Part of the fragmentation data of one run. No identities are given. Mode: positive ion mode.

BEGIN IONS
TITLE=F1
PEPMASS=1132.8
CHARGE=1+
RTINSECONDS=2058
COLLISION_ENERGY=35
665.4 34
1044.5 36
1101.4 999
1102.9 43
END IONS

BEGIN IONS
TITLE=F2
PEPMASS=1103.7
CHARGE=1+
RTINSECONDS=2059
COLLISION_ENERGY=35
339.4 56
485.4 148
486.4 98
607.3 116
608.4 51
647.4 183
648.4 63
665.4 999
666.4 325
667.4 95
745.4 57
892.4 156
893.3 72
1043.5 270
1044.5 192
1045.6 68
1083.6 226
1084.7 136
END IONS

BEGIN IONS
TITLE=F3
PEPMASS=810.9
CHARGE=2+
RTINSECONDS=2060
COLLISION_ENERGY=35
665.9 152
666.6 87
680.0 998
681.1 194
722.6 247
723.4 107
736.4 999
737.0 741
737.7 261
788.1 223
793.1 95
994.5 87
1065.5 120
1066.5 111
1164.6 350
1165.5 212
1221.6 187
1222.6 114
END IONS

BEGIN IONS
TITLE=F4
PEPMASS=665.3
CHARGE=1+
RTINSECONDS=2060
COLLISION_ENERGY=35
283.2 106
293.4 159
311.4 57
419.4 104
437.4 335
455.3 999
472.4 87
473.2 390
647.2 144
END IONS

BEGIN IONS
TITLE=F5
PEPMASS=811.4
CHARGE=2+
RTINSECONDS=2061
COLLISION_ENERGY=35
666.1 156
679.9 339
680.6 294
681.5 51
722.7 129
723.5 38
736.7 999
737.6 170
787.9 76
788.6 110
793.2 99
1065.5 60
1066.6 40
1164.6 181
1165.6 122
1166.7 37
1221.6 73
1222.7 56
END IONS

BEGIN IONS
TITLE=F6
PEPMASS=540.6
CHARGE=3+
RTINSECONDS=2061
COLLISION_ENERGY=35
456.3 37
482.0 32
491.5 285
498.0 96
509.5 60
510.1 70
520.4 37
525.6 48
626.4 32
679.9 62
680.6 112
736.4 898
737.1 999
738.0 36
END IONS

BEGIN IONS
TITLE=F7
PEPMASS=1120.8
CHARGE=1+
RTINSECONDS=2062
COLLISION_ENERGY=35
648.4 67
649.4 49
665.3 566
666.3 341
847.3 38
859.5 39
892.5 59
893.3 61
943.4 73
1043.1 54
1044.6 330
1084.6 237
1085.5 111
1086.7 47
1087.5 73
1088.5 61
1101.5 198
1102.6 999
END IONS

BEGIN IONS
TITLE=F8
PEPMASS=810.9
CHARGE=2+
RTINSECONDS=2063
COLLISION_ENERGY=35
666.1 178
679.8 372
680.4 251
681.1 129
722.4 110
723.1 80
728.0 55
736.6 999
737.6 246
788.2 150
793.3 93
1065.5 117
1066.5 56
1164.6 195
1165.6 144
1166.8 54
1221.5 93
1222.7 66
END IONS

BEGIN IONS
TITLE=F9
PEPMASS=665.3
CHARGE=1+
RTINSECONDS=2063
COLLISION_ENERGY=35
283.2 38
293.3 90
311.5 48
419.4 86
437.3 286
455.2 999
472.6 40
473.2 379
629.3 110
646.7 61
647.5 35
END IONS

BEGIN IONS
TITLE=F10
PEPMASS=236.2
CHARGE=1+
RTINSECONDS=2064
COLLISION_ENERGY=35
86.1 999
87.1 74
END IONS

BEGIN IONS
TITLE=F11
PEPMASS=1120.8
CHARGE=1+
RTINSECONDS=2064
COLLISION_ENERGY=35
570.5 63
647.5 67
648.4 56
665.4 306
666.3 366
667.6 58
787.5 54
860.5 86
892.5 81
893.6 106
1043.5 62
1044.5 408
1045.5 100
1084.5 243
1085.1 98
1101.4 246
1102.4 999
1103.7 80
END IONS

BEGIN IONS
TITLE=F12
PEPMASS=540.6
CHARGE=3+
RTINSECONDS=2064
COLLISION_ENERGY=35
482.2 32
491.6 211
498.0 64
509.7 124
525.4 55
526.0 33
582.8 30
680.1 80
736.6 999
737.6 226
END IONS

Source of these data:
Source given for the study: Solanum melongena
Mass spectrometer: LTQ-FT (Thermo Fisher Scientific)
Sample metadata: organism: Solanum melongena; tissue: flesh of fruit; cultivar: Senryounigou
Project: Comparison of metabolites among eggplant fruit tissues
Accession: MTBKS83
